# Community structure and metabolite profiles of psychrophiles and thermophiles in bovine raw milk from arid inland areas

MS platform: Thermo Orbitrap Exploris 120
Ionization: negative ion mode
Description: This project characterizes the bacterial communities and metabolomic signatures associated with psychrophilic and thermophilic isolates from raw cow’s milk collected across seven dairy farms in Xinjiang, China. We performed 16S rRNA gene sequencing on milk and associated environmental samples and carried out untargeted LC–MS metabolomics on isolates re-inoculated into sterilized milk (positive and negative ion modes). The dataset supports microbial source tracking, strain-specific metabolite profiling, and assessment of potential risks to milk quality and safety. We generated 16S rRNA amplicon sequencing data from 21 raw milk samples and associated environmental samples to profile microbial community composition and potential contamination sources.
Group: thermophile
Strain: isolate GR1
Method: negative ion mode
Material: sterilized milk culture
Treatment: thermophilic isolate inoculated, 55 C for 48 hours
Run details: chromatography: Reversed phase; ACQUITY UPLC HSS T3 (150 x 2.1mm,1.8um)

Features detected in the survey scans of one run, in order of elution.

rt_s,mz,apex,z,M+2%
441,130.0877,1.1e5,-,-
441,564.3094,1.1e5,-,-
442,567.2436,2.3e5,-,-
442,535.2781,1.7e5,-,-
442,370.2450,1.4e5,-,-
442,137.8922,1.7e5,-,-
442,115.9211,1.1e5,-,-
442,544.2812,1.4e5,-,-
442,579.0353,1.3e5,-,-
442,502.3948,1.8e5,-,-
442,686.4274,1.2e5,-,-
443,961.6065,1.8e5,-,-
443,877.6364,1.8e5,-,-
443,947.4189,1.8e5,-,-
443,545.4262,1.6e5,-,-
443,749.5329,1.4e5,-,-
443,906.5449,1.4e5,-,-
443,944.5712,1.1e5,-,-
443,972.6363,1.1e5,-,-
443,774.1803,1.1e5,-,-
443,218.8588,9.8e4,-,-
443,671.5053,2.0e5,-,-
443,779.4996,1.7e5,-,-
443,831.6614,1.7e5,-,-
443,160.9358,1.7e5,-,-
443,975.7303,1.5e5,-,-
443,773.4069,1.2e5,-,-
443,104.5276,1.2e5,-,-
443,827.1623,1.1e5,-,-
443,451.3112,9.5e4,-,-
443,377.2988,2.2e5,-,-
443,547.4416,1.7e5,-,-
443,693.1255,1.3e5,-,-
443,837.3314,1.3e5,-,-
443,708.5296,1.3e5,-,-
443,725.1601,1.2e5,-,-
444,701.4236,1.9e5,-,-
444,716.6016,1.8e5,-,-
444,613.5064,1.7e5,-,-
444,902.2061,1.5e5,-,-
